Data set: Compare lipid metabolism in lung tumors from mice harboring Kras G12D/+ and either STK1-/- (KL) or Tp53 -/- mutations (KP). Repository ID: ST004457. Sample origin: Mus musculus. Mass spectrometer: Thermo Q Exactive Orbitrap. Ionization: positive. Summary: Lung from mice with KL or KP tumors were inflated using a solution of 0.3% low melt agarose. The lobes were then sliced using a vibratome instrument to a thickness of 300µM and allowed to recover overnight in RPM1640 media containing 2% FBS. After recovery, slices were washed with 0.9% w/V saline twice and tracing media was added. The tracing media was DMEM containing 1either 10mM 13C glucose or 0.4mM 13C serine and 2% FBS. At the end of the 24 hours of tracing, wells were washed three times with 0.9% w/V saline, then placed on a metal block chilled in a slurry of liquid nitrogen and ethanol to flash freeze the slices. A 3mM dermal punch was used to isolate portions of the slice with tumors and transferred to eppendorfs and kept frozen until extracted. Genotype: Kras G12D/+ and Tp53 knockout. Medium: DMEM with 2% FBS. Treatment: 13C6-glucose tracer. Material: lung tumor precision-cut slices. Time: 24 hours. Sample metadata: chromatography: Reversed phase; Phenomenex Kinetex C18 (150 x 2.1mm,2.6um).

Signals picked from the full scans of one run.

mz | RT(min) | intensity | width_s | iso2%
616.560 | 10.78 | 7.8e5 | 5 | -
828.538 | 10.78 | 7.1e5 | 9 | -
874.785 | 10.78 | 6.7e5 | 43 | -
607.529 | 10.78 | 6.4e5 | 7 | -
808.551 | 10.78 | 6.1e5 | 9 | -
512.467 | 10.79 | 4.9e6 | 6 | 12
647.422 | 10.79 | 3.9e6 | 5 | -
920.769 | 10.79 | 3.3e6 | 39 | 29
857.515 | 10.79 | 2.4e6 | 7 | -
928.812 | 10.79 | 1.9e6 | 52 | -
734.496 | 10.79 | 1.4e6 | 14 | -
893.674 | 10.79 | 1.2e6 | 5 | -
767.595 | 10.79 | 1.2e6 | 7 | -
611.542 | 10.79 | 9.8e5 | 6 | -
709.529 | 10.79 | 9.4e5 | 6 | -
805.541 | 10.79 | 8.3e5 | 9 | -
713.543 | 10.79 | 8.0e5 | 6 | -
872.576 | 10.79 | 7.6e5 | 6 | -
657.234 | 10.79 | 7.5e5 | 6 | -
884.806 | 10.80 | 1.7e6 | 39 | -
665.432 | 10.80 | 1.4e6 | 4 | -
735.574 | 10.80 | 1.0e6 | 8 | 79
1243.751 | 10.80 | 7.7e5 | 9 | -
754.639 | 10.80 | 7.6e5 | 6 | -
682.459 | 10.80 | 6.3e5 | 5 | -
731.562 | 10.80 | 6.0e5 | 5 | 106
800.580 | 10.81 | 1.0e6 | 9 | -
801.536 | 10.82 | 1.6e6 | 5 | -
537.487 | 10.82 | 9.0e5 | 5 | -
795.516 | 10.83 | 5.9e6 | 5 | 12
818.563 | 10.83 | 4.1e6 | 5 | 16
817.498 | 10.83 | 8.3e5 | 5 | -
638.553 | 10.83 | 7.5e5 | 12 | -
828.595 | 10.83 | 6.3e5 | 5 | 81
926.574 | 10.84 | 2.9e6 | 5 | -
828.563 | 10.84 | 2.4e6 | 5 | 10
909.548 | 10.84 | 1.8e6 | 5 | -
785.556 | 10.84 | 8.0e5 | 4 | 49
786.631 | 10.84 | 7.3e5 | 5 | -
649.518 | 10.85 | 3.3e6 | 9 | 12
845.590 | 10.85 | 2.3e6 | 5 | -
652.528 | 10.85 | 1.1e6 | 5 | -
929.584 | 10.85 | 7.9e5 | 6 | -
808.512 | 10.86 | 3.7e6 | 13 | -
588.546 | 10.86 | 3.2e6 | 5 | -
777.537 | 10.86 | 2.8e6 | 5 | -
801.551 | 10.86 | 2.4e6 | 5 | 18
538.482 | 10.86 | 2.3e6 | 6 | 11
809.542 | 10.86 | 1.2e6 | 5 | -
762.565 | 10.86 | 6.3e5 | 8 | -
792.517 | 10.86 | 6.3e5 | 4 | -
806.565 | 10.86 | 5.9e5 | 4 | -
771.516 | 10.87 | 6.2e6 | 5 | 16
794.563 | 10.87 | 5.3e6 | 5 | -
791.552 | 10.87 | 3.2e6 | 5 | 18
774.526 | 10.87 | 1.7e6 | 5 | -
584.533 | 10.87 | 1.5e6 | 10 | -
911.604 | 10.87 | 1.4e6 | 6 | -
778.591 | 10.87 | 1.2e6 | 5 | 109
585.536 | 10.87 | 9.7e5 | 6 | -
793.498 | 10.87 | 9.0e5 | 6 | -
798.563 | 10.87 | 8.0e5 | 10 | -
584.488 | 10.87 | 6.8e5 | 5 | -
761.563 | 10.87 | 6.3e5 | 5 | -
769.498 | 10.88 | 3.5e6 | 6 | -
611.474 | 10.88 | 3.0e6 | 5 | -
590.553 | 10.88 | 2.8e6 | 5 | -
586.539 | 10.88 | 2.4e6 | 5 | -
592.560 | 10.88 | 1.7e6 | 6 | 29
613.481 | 10.88 | 1.4e6 | 5 | -
769.559 | 10.88 | 1.1e6 | 5 | -
615.488 | 10.88 | 1.0e6 | 5 | 53
763.570 | 10.88 | 8.7e5 | 5 | -
793.581 | 10.88 | 8.4e5 | 5 | -
826.727 | 10.88 | 8.3e5 | 20 | -
1527.048 | 10.88 | 7.8e5 | 4 | -
582.526 | 10.88 | 7.5e5 | 7 | -
681.427 | 10.88 | 6.9e5 | 4 | -
791.574 | 10.88 | 6.6e5 | 3 | -
1516.007 | 10.88 | 6.2e5 | 5 | -
888.558 | 10.88 | 4.9e6 | 6 | -
881.584 | 10.88 | 3.5e6 | 10 | -
750.564 | 10.88 | 1.6e6 | 5 | -
768.517 | 10.88 | 1.6e6 | 5 | -
1494.026 | 10.88 | 1.6e6 | 4 | 42
589.549 | 10.88 | 1.4e6 | 6 | -
811.522 | 10.88 | 1.3e6 | 10 | -
782.602 | 10.88 | 1.3e6 | 5 | 68
1244.784 | 10.88 | 1.2e6 | 6 | -
894.579 | 10.88 | 1.1e6 | 5 | -
765.576 | 10.88 | 8.6e5 | 6 | -
763.520 | 10.88 | 8.6e5 | 11 | -
1500.046 | 10.88 | 7.7e5 | 5 | -
1518.024 | 10.88 | 7.6e5 | 4 | 60
1608.056 | 10.88 | 7.6e5 | 3 | -
752.535 | 10.88 | 7.5e5 | 5 | -
791.685 | 10.88 | 7.1e5 | 27 | -
1632.056 | 10.88 | 6.5e5 | 4 | 66
811.549 | 10.88 | 6.2e5 | 5 | -
916.599 | 10.89 | 2.2e6 | 5 | 14
862.624 | 10.89 | 1.3e6 | 5 | -
775.517 | 10.89 | 7.4e5 | 7 | -
762.547 | 10.89 | 6.9e5 | 5 | -
762.518 | 10.89 | 6.5e5 | 4 | -
785.543 | 10.90 | 2.9e6 | 5 | 27
787.521 | 10.90 | 1.1e6 | 10 | -
784.511 | 10.91 | 6.5e6 | 12 | -
566.418 | 10.91 | 2.1e6 | 5 | -
907.530 | 10.91 | 1.0e6 | 8 | -
1251.837 | 10.91 | 9.5e5 | 5 | 32
744.516 | 10.92 | 1.1e6 | 5 | -
1209.746 | 10.92 | 7.8e5 | 5 | -
1245.819 | 10.92 | 7.8e5 | 5 | 36
761.543 | 10.93 | 1.8e6 | 6 | -
1249.738 | 10.93 | 1.8e6 | 6 | 30
784.538 | 10.93 | 8.3e5 | 3 | -
1024.677 | 10.93 | 7.9e5 | 4 | -
892.600 | 10.94 | 6.5e6 | 5 | 15
760.511 | 10.94 | 5.6e6 | 11 | -
785.515 | 10.94 | 2.8e6 | 13 | -
637.490 | 10.94 | 1.8e6 | 5 | 84
796.548 | 10.94 | 1.0e6 | 4 | -
760.537 | 10.94 | 9.9e5 | 4 | -
641.503 | 10.94 | 9.1e5 | 5 | -
858.754 | 10.94 | 5.8e5 | 22 | -
726.506 | 10.94 | 3.4e6 | 6 | -
821.532 | 10.94 | 6.7e5 | 4 | -
757.574 | 10.95 | 4.9e6 | 5 | 10
634.480 | 10.95 | 3.4e6 | 6 | 20
838.559 | 10.95 | 1.7e6 | 5 | -
741.551 | 10.95 | 1.3e6 | 4 | -
762.529 | 10.95 | 7.9e5 | 5 | -
715.550 | 10.95 | 6.0e5 | 5 | -
864.558 | 10.96 | 3.1e6 | 11 | -
797.532 | 10.96 | 1.8e6 | 5 | -
825.693 | 10.96 | 1.7e6 | 17 | -
563.503 | 10.96 | 1.4e6 | 6 | -
868.600 | 10.96 | 7.8e5 | 5 | -
714.506 | 10.96 | 6.9e5 | 5 | -
567.528 | 10.96 | 5.8e5 | 5 | -
773.532 | 10.97 | 5.4e6 | 6 | -
814.558 | 10.97 | 4.6e6 | 5 | 13
796.578 | 10.97 | 2.5e6 | 5 | 15
803.553 | 10.97 | 8.6e5 | 5 | -
814.541 | 10.97 | 7.5e5 | 7 | -
817.568 | 10.97 | 7.2e5 | 5 | -
573.521 | 10.97 | 5.9e5 | 5 | -
820.579 | 10.98 | 1.6e6 | 5 | 15
690.506 | 10.98 | 1.4e6 | 12 | -
779.552 | 10.98 | 1.2e6 | 5 | -
862.760 | 10.98 | 8.6e5 | 36 | -
705.552 | 10.98 | 8.4e5 | 6 | -
713.510 | 10.98 | 8.1e5 | 4 | -
591.532 | 10.98 | 6.9e5 | 4 | -
793.567 | 10.98 | 5.8e5 | 5 | -
637.518 | 11.00 | 1.6e6 | 4 | -
914.574 | 11.00 | 1.5e6 | 6 | -
811.557 | 11.00 | 9.4e5 | 5 | -
786.630 | 11.00 | 7.2e5 | 4 | -
676.527 | 11.00 | 7.1e5 | 5 | -
835.578 | 11.00 | 6.2e5 | 6 | -
811.531 | 11.01 | 1.4e6 | 13 | -
928.591 | 11.01 | 1.3e6 | 5 | -
612.533 | 11.01 | 7.7e5 | 5 | -
730.527 | 11.01 | 7.5e5 | 4 | -
795.588 | 11.01 | 6.9e5 | 8 | -
897.548 | 11.01 | 6.3e5 | 6 | -
700.487 | 11.01 | 3.4e6 | 5 | -
705.596 | 11.01 | 3.4e6 | 5 | 28
755.531 | 11.01 | 2.7e6 | 6 | -
886.579 | 11.01 | 2.3e6 | 5 | -
802.519 | 11.01 | 2.1e6 | 6 | -
616.528 | 11.01 | 2.1e6 | 5 | -
703.496 | 11.01 | 1.6e6 | 5 | -
732.535 | 11.01 | 1.5e6 | 11 | -
787.559 | 11.01 | 1.3e6 | 6 | 69
834.527 | 11.01 | 1.1e6 | 9 | -
931.599 | 11.01 | 7.4e5 | 6 | -
886.609 | 11.01 | 7.1e5 | 4 | -
1458.036 | 11.01 | 7.1e5 | 4 | 62
707.510 | 11.01 | 6.6e5 | 3 | -
711.523 | 11.01 | 6.4e5 | 4 | -
713.530 | 11.01 | 6.0e5 | 4 | -
1356.004 | 11.01 | 5.9e5 | 4 | 53
613.518 | 11.02 | 5.8e6 | 5 | 10
589.518 | 11.02 | 3.7e6 | 5 | -
873.547 | 11.02 | 2.6e6 | 5 | -
837.641 | 11.02 | 1.9e6 | 6 | 18
866.575 | 11.02 | 1.5e6 | 4 | -
849.548 | 11.02 | 1.3e6 | 5 | -
893.584 | 11.02 | 1.1e6 | 5 | -
891.535 | 11.02 | 1.1e6 | 5 | -
1359.015 | 11.02 | 9.4e5 | 3 | -
877.634 | 11.02 | 9.2e5 | 4 | -
1362.025 | 11.02 | 6.3e5 | 3 | 79
1377.075 | 11.02 | 5.9e5 | 3 | -
892.580 | 11.02 | 5.8e5 | 4 | -
854.646 | 11.03 | 1.1e6 | 6 | -
592.528 | 11.03 | 1.1e6 | 9 | -
531.547 | 11.03 | 5.8e5 | 3 | -
